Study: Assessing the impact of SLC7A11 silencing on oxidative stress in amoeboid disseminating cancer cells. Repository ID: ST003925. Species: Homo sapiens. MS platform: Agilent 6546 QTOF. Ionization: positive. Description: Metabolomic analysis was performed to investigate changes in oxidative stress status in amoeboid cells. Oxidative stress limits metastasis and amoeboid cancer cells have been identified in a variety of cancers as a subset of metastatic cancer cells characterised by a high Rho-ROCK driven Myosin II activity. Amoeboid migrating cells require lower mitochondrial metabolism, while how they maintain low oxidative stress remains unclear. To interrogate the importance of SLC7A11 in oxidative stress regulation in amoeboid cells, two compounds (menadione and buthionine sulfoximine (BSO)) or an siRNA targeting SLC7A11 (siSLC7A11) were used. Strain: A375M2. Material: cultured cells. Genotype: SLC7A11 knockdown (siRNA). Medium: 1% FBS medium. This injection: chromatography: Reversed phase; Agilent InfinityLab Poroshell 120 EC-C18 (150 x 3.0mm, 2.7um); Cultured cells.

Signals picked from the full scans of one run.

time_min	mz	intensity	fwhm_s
8.06	343.986	7.4e3	12
8.06	326.051	5.4e3	7
8.07	174.148	2.1e4	6
8.07	204.038	1.8e4	12
8.07	214.927	1.6e4	8
8.09	465.126	9.0e3	6
8.09	231.083	8.7e3	4
8.09	490.158	7.8e3	5
8.09	521.332	6.5e3	9
8.09	150.022	5.6e3	8
8.11	653.061	1.7e4	4
8.11	823.008	1.5e4	10
8.11	477.100	1.5e4	8
8.11	669.027	1.3e4	3
8.11	844.988	9.5e3	3
8.11	807.041	9.4e3	3
8.11	254.185	8.5e3	4
8.11	277.094	6.7e3	12
8.11	153.051	5.8e3	10
8.11	112.038	5.2e3	16
8.12	690.192	1.8e4	4
8.12	320.120	5.3e3	4
8.12	910.228	5.2e3	9
8.14	295.073	9.6e3	12
8.14	1081.174	7.7e3	17
8.14	1496.335	6.4e3	15
8.14	1396.865	6.0e3	14
8.14	1308.389	5.3e3	14
8.14	140.016	5.0e3	14
8.14	1188.284	4.8e3	15
8.16	199.070	1.4e4	12
8.16	434.113	1.4e4	5
8.16	1336.340	9.6e3	15
8.16	1320.372	9.4e3	15
8.16	114.000	9.4e3	16
8.16	433.507	8.9e3	16
8.16	107.060	8.4e3	16
8.16	269.056	7.6e3	15
8.16	1188.783	6.6e3	14
8.16	434.090	5.7e3	6
8.16	433.744	5.4e3	6
8.16	1404.840	5.0e3	11
8.17	889.246	2.3e4	17
8.17	313.083	1.9e4	17
8.17	239.083	1.6e4	16
8.17	102.091	9.3e3	10
8.17	259.037	8.3e3	12
8.17	211.070	5.3e3	16
8.17	418.118	4.9e3	6
8.19	433.122	2.0e4	6
8.19	302.194	1.2e4	10
8.19	438.092	1.1e4	19
8.19	213.535	9.8e3	20
8.19	1101.154	9.5e3	8
8.19	410.097	9.0e3	19
8.19	632.072	7.5e3	10
8.19	398.097	5.9e3	18
8.19	354.163	5.1e3	8
8.21	1063.208	2.2e4	17
8.21	537.183	1.6e4	10
8.21	561.194	1.3e4	6
8.21	458.119	1.1e4	18
8.21	144.065	1.1e4	4
8.21	471.203	9.7e3	7
8.21	909.226	8.5e3	10
8.21	364.115	8.1e3	4
8.21	433.618	7.3e3	15
8.21	1217.191	7.0e3	17
8.21	601.330	6.9e3	6
8.21	433.597	5.5e3	5
8.21	433.658	5.1e3	6
8.21	1086.192	5.0e3	7
8.22	905.213	1.1e4	17
8.22	433.572	8.0e3	8
8.22	433.677	5.8e3	15
8.22	433.667	5.7e3	15
8.24	376.115	1.5e4	16
8.24	433.409	1.5e4	15
8.24	433.485	1.3e4	15
8.24	153.065	9.9e3	17
8.24	1043.228	9.8e3	17
8.24	1297.907	9.7e3	6
8.24	1385.374	9.6e3	8
8.24	181.060	9.5e3	15
8.24	156.010	8.3e3	15
8.24	433.590	7.5e3	11
8.24	213.068	6.6e3	15
8.24	247.073	6.2e3	17
8.24	433.551	5.7e3	12
8.24	433.919	5.6e3	7
8.24	433.610	5.5e3	13
8.24	433.649	5.5e3	13
8.24	433.759	5.4e3	10
8.24	433.627	5.3e3	13
8.24	433.787	5.2e3	11
8.24	1316.364	5.2e3	13
8.26	230.047	1.9e4	16
8.26	1297.893	1.9e4	6
8.26	258.089	1.7e4	17
8.26	128.033	1.7e4	16
8.26	1513.453	1.3e4	6
8.26	1319.371	1.2e4	16
8.26	1298.891	1.2e4	12
8.26	214.032	1.1e4	16
8.26	129.995	7.7e3	16
8.26	867.325	7.6e3	14
8.26	433.641	6.5e3	12
8.26	1601.439	6.5e3	12
8.26	433.897	6.3e3	13
8.26	187.053	6.0e3	16
8.26	188.036	6.0e3	15
8.26	257.075	5.3e3	16
8.26	179.048	5.1e3	15
8.26	433.751	4.8e3	12
8.26	306.129	4.8e3	15
8.27	1473.356	2.1e4	16
8.27	142.031	1.4e4	16
8.27	433.434	1.2e4	15
8.27	129.065	1.1e4	16
8.27	433.460	1.1e4	16
8.27	1300.396	1.0e4	8
8.27	1298.894	9.9e3	6
8.27	1513.468	9.4e3	6
8.27	433.533	9.0e3	17
8.27	1385.377	8.7e3	10
8.27	231.042	8.4e3	16
8.27	185.037	8.3e3	15
8.27	145.060	7.7e3	16
8.27	112.021	6.8e3	16
8.27	1300.414	6.8e3	10
8.27	1321.370	6.2e3	15
8.27	229.063	6.1e3	15
8.27	110.059	5.7e3	21
8.27	1525.443	5.2e3	12
8.27	1603.431	5.2e3	13
8.27	890.257	4.9e3	8
8.29	340.094	1.8e4	16
8.29	1335.340	1.7e4	16
8.29	441.330	9.7e3	6
8.29	361.113	6.6e3	14
8.29	433.689	5.4e3	14
8.29	1065.218	5.1e3	7
8.29	214.042	5.0e3	16
8.31	709.797	1.8e4	5
8.31	709.939	1.3e4	7
8.31	259.073	1.3e4	18
8.31	709.652	1.2e4	6
8.31	827.760	1.2e4	7
8.31	473.087	1.0e4	19
8.31	326.076	8.4e3	22
8.31	1065.196	8.2e3	17
8.31	827.592	8.1e3	5
8.31	890.245	7.4e3	17
8.31	621.199	5.8e3	5
8.31	116.070	5.5e3	9
8.31	621.323	5.4e3	12
8.31	1385.897	5.3e3	7
8.32	369.211	1.9e4	7
8.32	993.509	9.0e3	6
8.32	108.044	8.3e3	17
8.32	183.057	8.0e3	10
8.32	710.225	7.0e3	7
8.32	136.038	6.4e3	17
8.32	993.713	6.1e3	8
8.32	993.100	6.1e3	7
8.32	477.161	6.0e3	10
8.32	562.178	5.7e3	14
8.32	993.112	5.3e3	5
8.32	433.872	4.8e3	10
8.34	213.040	2.5e4	17
8.34	1042.231	1.9e4	17
8.34	160.042	1.6e4	17
8.34	197.988	1.6e4	19
8.34	1511.303	1.2e4	17
8.34	710.083	9.9e3	8
8.34	233.058	9.1e3	17
8.34	1495.334	8.7e3	16
8.34	204.067	5.7e3	16
8.34	162.021	5.3e3	17
8.34	1404.347	5.3e3	6
8.34	565.177	4.9e3	12
8.36	633.058	1.4e4	19
8.36	1255.136	7.5e3	8
8.36	102.054	7.2e3	17
8.36	116.033	5.5e3	6
8.37	631.071	1.7e4	9
8.37	530.188	1.4e4	9
8.37	1085.188	9.1e3	10
8.37	909.226	8.7e3	8
8.37	1117.120	6.5e3	18
8.37	1293.082	5.6e3	8
8.37	1239.165	5.4e3	15
8.37	342.041	5.0e3	10
8.37	1102.162	4.8e3	7
8.39	477.100	2.2e4	7
8.39	823.008	1.9e4	8
8.39	669.025	1.5e4	6
8.39	653.061	1.5e4	6
8.39	684.990	1.2e4	5
8.39	844.987	1.2e4	5
8.39	860.955	9.9e3	4
8.39	807.041	8.4e3	8
8.39	141.101	6.7e3	6
8.39	829.024	6.2e3	5
8.39	269.109	5.4e3	10
8.39	342.999	4.8e3	9
8.41	866.972	6.8e3	5
8.41	675.042	5.5e3	5
8.41	499.081	5.5e3	5
8.41	691.010	5.2e3	4
8.41	1020.945	5.2e3	4
8.42	102.091	8.4e3	7
8.42	585.371	7.2e3	6
8.42	278.905	6.5e3	19
8.42	398.873	6.2e3	73
8.44	198.939	2.2e4	20
8.44	123.116	7.7e3	7
8.44	397.304	7.1e3	5
8.44	119.034	7.0e3	7
8.44	176.979	6.7e3	19
8.44	321.150	6.0e3	10
8.44	469.361	5.2e3	6
8.46	298.095	2.1e4	6
8.46	298.869	1.5e4	19
8.46	140.949	1.2e4	19
8.46	848.939	6.8e3	6
8.46	102.942	6.5e3	18
8.46	727.655	5.4e3	16
8.47	200.928	7.6e3	22
8.47	848.764	7.5e3	4
8.49	994.094	8.6e3	6
8.49	239.966	8.4e3	20
8.49	174.083	7.2e3	10
8.49	126.935	6.8e3	17
8.49	715.637	6.3e3	5
8.49	414.839	5.9e3	21
8.49	831.746	5.6e3	5
8.49	993.290	5.1e3	8
8.49	121.050	5.0e3	14
8.49	545.946	4.9e3	18
8.51	710.217	2.2e4	7
8.51	710.360	1.7e4	7
8.51	374.902	1.4e4	18
8.51	993.699	1.4e4	6
8.51	993.496	1.4e4	9
8.51	993.900	1.2e4	7
8.51	709.645	1.1e4	6
8.51	828.752	1.1e4	6
8.51	827.750	1.0e4	6
8.51	566.842	1.0e4	19
8.51	857.410	1.0e4	5
8.51	362.757	1.0e4	6
8.51	993.713	9.3e3	7
8.51	993.302	8.9e3	7
8.51	302.890	8.7e3	20
8.51	295.092	8.0e3	6
8.51	834.578	7.7e3	4
8.51	118.927	7.6e3	19
8.51	621.442	7.2e3	5
8.51	282.891	6.8e3	17
8.51	857.244	6.6e3	11
8.51	397.216	6.3e3	6
8.51	892.895	5.8e3	3
8.51	1036.281	5.7e3	11
8.51	1001.086	5.5e3	5
8.51	491.175	5.3e3	11
8.51	1028.893	5.1e3	4
8.51	735.215	5.0e3	5
8.51	621.190	4.8e3	6
8.52	180.929	1.9e4	19
8.52	246.933	1.5e4	19
8.52	117.930	1.2e4	17
8.52	109.942	1.1e4	16
8.52	372.869	9.9e3	25
8.52	710.501	7.9e3	5
8.52	857.746	7.8e3	5
8.52	626.768	6.8e3	19
8.52	491.178	6.2e3	8
8.52	715.493	6.1e3	5
8.52	834.412	6.0e3	7
8.52	374.915	5.7e3	19
8.52	863.737	5.2e3	5
8.54	275.108	1.6e4	10
8.54	136.930	8.3e3	18
8.54	710.509	7.5e3	6
8.54	306.189	7.4e3	8
8.54	834.401	6.0e3	5
8.54	236.909	5.7e3	31
8.54	200.937	5.0e3	20
8.56	218.938	1.5e4	21
8.56	604.789	1.0e4	18
8.56	255.096	6.6e3	19
8.56	218.909	5.9e3	19
8.56	230.889	5.6e3	18
8.56	224.885	5.2e3	17
8.57	144.101	1.7e4	11
8.57	249.156	1.6e4	6
8.57	209.091	8.2e3	23
8.57	227.174	5.5e3	4
8.61	155.081	6.9e3	5
8.61	848.919	6.4e3	5
8.61	922.003	5.5e3	48
8.61	848.762	5.3e3	6
8.61	211.106	5.2e3	6
8.62	617.821	2.3e4	5
8.62	992.501	1.8e4	5
8.62	829.915	1.8e4	6
8.62	1234.881	1.7e4	5
8.62	853.251	1.6e4	6
8.62	829.747	1.4e4	5
8.62	992.704	1.4e4	5
8.62	711.640	1.4e4	3
8.62	1023.700	1.4e4	6
8.62	1235.381	1.2e4	6
8.62	859.241	1.2e4	6
8.62	993.096	1.2e4	5
8.62	1027.890	1.1e4	5
8.62	995.899	1.0e4	5
8.62	1023.098	9.3e3	6
8.62	736.921	8.7e3	6
8.62	711.357	8.2e3	5
8.62	788.218	7.8e3	4
8.62	711.785	7.4e3	8
8.62	1030.886	7.3e3	6
8.62	1031.089	7.3e3	6
8.62	993.111	7.2e3	4
8.62	827.252	7.0e3	5
8.62	1066.282	7.0e3	4
8.62	1032.294	6.6e3	4
8.62	1063.285	6.0e3	4
8.62	1240.374	5.9e3	5
8.62	1035.281	5.8e3	4
8.62	1240.627	5.7e3	5
8.62	1058.490	5.6e3	4
8.62	886.355	5.4e3	4
8.62	829.580	5.3e3	4
8.62	727.936	5.1e3	5
8.62	888.397	5.0e3	4
8.64	988.708	2.4e4	6
8.64	987.705	1.9e4	6
8.64	852.750	1.9e4	6
8.64	1023.499	1.7e4	5
8.64	859.076	1.6e4	4
8.64	711.501	1.4e4	5
8.64	1023.299	1.4e4	6
8.64	1234.632	1.2e4	4
8.64	830.247	1.2e4	6
8.64	736.636	1.2e4	4
8.64	992.902	1.1e4	5
8.64	852.584	1.1e4	4
8.64	618.446	1.1e4	4
8.64	882.415	1.0e4	4
8.64	736.494	9.6e3	5
8.64	995.694	9.5e3	5
8.64	1023.900	9.3e3	5
8.64	992.301	9.2e3	5
8.64	1027.690	9.2e3	6
8.64	617.694	8.1e3	4
8.64	995.494	8.0e3	5
8.64	736.782	7.7e3	5
8.64	888.573	7.5e3	4
8.64	731.358	7.4e3	4
8.64	1028.092	6.7e3	6
8.64	882.250	6.6e3	5
8.64	857.080	6.5e3	5
8.64	1058.692	6.3e3	4
8.64	1027.488	6.0e3	5
8.64	1234.380	6.0e3	4
8.64	261.143	5.9e3	7
8.64	996.095	5.8e3	5
8.64	1030.682	5.6e3	5
8.64	1028.297	5.4e3	5
8.64	1022.892	5.4e3	7
8.64	1058.294	4.9e3	4
8.64	992.098	4.9e3	4
8.64	1066.075	4.8e3	5
8.66	731.218	7.7e3	4
8.66	1030.697	6.0e3	4
8.66	1035.690	5.9e3	5
8.69	252.864	1.3e4	18
8.71	409.940	7.6e3	10
8.71	607.879	7.5e3	12
8.72	122.044	1.5e4	11
8.72	613.015	1.3e4	11
8.72	455.942	9.2e3	12
8.72	224.905	6.2e3	10
8.72	111.010	5.3e3	10
8.74	276.020	2.2e4	9
8.74	591.914	1.5e4	11
8.74	150.039	1.4e4	11
8.74	120.011	1.1e4	9
8.74	613.897	8.6e3	11
8.74	264.897	7.8e3	22
8.74	244.036	7.0e3	9
8.74	183.068	6.9e3	10
8.74	632.785	6.6e3	29
8.74	125.993	6.6e3	10
8.74	805.819	6.4e3	12
8.74	761.861	6.1e3	12
8.74	154.070	6.0e3	10
